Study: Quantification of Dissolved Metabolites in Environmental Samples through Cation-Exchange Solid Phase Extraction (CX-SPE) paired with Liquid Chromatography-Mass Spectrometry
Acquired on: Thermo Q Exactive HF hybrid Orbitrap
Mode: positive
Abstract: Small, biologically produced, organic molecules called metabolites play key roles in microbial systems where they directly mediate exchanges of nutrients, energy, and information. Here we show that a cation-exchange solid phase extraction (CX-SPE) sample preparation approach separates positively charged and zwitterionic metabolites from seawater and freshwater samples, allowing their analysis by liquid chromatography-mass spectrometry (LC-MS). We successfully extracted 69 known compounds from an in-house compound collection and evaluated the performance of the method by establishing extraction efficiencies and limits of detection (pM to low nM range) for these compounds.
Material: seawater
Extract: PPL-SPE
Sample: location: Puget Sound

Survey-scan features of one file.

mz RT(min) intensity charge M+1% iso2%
151.035 17.12 2.1e4 - - -
70.041 17.15 1.7e4 - - -
212.074 17.17 3.6e4 - - -
304.899 17.18 2.6e4 - - -
399.890 17.18 1.7e4 - - -
97.051 17.23 1.9e4 - - -
285.228 17.40 1.7e4 - - -
396.916 17.41 2.6e4 - - -
126.077 17.41 2.2e4 - - -
401.886 17.48 1.9e4 - - -
322.910 17.55 4.6e4 - - -
244.933 17.55 3.1e4 - - -
212.074 17.56 3.2e4 - - -
344.892 17.56 2.5e4 - - -
266.914 17.58 2.8e4 - - -
104.107 17.60 4.8e4 - - -
155.087 17.60 4.7e4 - - -
153.090 17.75 1.3e5 - - -
218.936 17.79 2.4e4 - - -
422.869 17.81 3.4e4 - - -
212.074 17.91 2.6e4 - - -
212.074 18.22 3.1e4 - - -
134.117 18.34 1.8e4 - - -
212.033 18.36 4.8e4 - - -
358.880 18.39 1.6e4 - - -
269.125 18.50 6.4e4 - - -
296.045 18.52 1.7e4 - - -
112.062 18.60 5.7e4 - - -
120.056 18.60 2.8e4 - - -
108.045 18.60 1.6e4 - - -
70.041 18.62 2.1e4 - - -
97.051 18.62 2.1e4 - - -
144.113 18.64 1.7e4 - - -
94.045 18.70 9.4e4 - - -
296.052 18.78 2.2e4 - - -
278.903 18.83 2.7e4 - - -
166.064 18.90 9.7e4 - - -
166.975 19.05 2.9e4 - - -
82.945 19.05 1.7e4 - - -
126.077 19.08 2.1e4 - - -
122.970 19.08 1.7e4 - - -
438.842 19.08 1.6e4 - - -
80.948 19.10 4.3e4 - - -
165.070 19.16 2.4e4 - - -
164.128 19.24 1.8e4 - - -
61.040 19.31 1.8e5 - - -
61.061 19.49 4.8e4 - - -
165.067 19.52 6.8e4 - - -
162.009 19.56 1.9e5 - - -
175.119 19.85 2.8e4 - - -
159.061 20.04 2.3e4 - - -
240.918 20.15 2.0e4 - - -
78.956 20.18 3.5e4 - - -
402.882 20.18 3.0e4 - - -
84.012 20.18 2.0e4 - - -
179.035 20.25 1.8e5 - - -
438.842 20.25 1.6e4 - - -
181.033 20.32 8.5e4 - - -
82.014 20.40 9.2e4 - - -
297.960 20.46 2.2e4 - - -
165.070 20.51 3.0e4 - - -
424.864 20.51 1.9e4 - - -
227.937 20.51 1.6e4 - - -
166.046 20.53 3.5e4 - - -
130.958 20.53 2.0e4 - - -
87.092 20.61 1.7e5 - - -
124.041 20.63 1.3e5 - - -
438.842 20.63 2.0e4 - - -
108.045 20.63 1.8e4 - - -
107.061 20.63 1.7e4 - - -
120.972 20.64 1.0e5 - - -
70.041 20.64 2.2e4 - - -
139.988 20.66 3.8e4 - - -
86.097 20.66 2.6e4 - - -
226.904 20.66 2.5e4 - - -
184.075 20.66 1.7e4 - - -
250.891 20.69 3.7e4 - - -
262.903 20.69 2.2e4 - - -
97.051 20.69 1.6e4 - - -
102.013 20.71 2.7e4 - - -
142.052 20.73 4.2e4 - - -
184.920 20.74 2.4e4 - - -
141.983 20.74 1.6e4 - - -
102.034 20.76 1.6e4 - - -
115.964 20.79 2.3e4 - - -
274.057 20.79 1.8e4 - - -
193.002 20.84 3.1e4 - - -
208.934 20.84 2.3e4 - - -
230.916 20.86 2.9e4 - - -
138.091 20.89 1.1e5 - - -
180.044 20.89 7.5e4 - - -
124.004 20.89 2.0e4 - - -
252.025 20.89 1.7e4 - - -
61.068 20.92 3.8e4 - - -
123.007 20.94 1.8e4 - - -
351.937 20.94 1.6e4 - - -
197.017 20.96 3.4e4 - - -
288.882 20.96 1.9e4 - - -
270.885 20.97 7.5e4 - - -
222.911 20.99 4.5e4 - - -
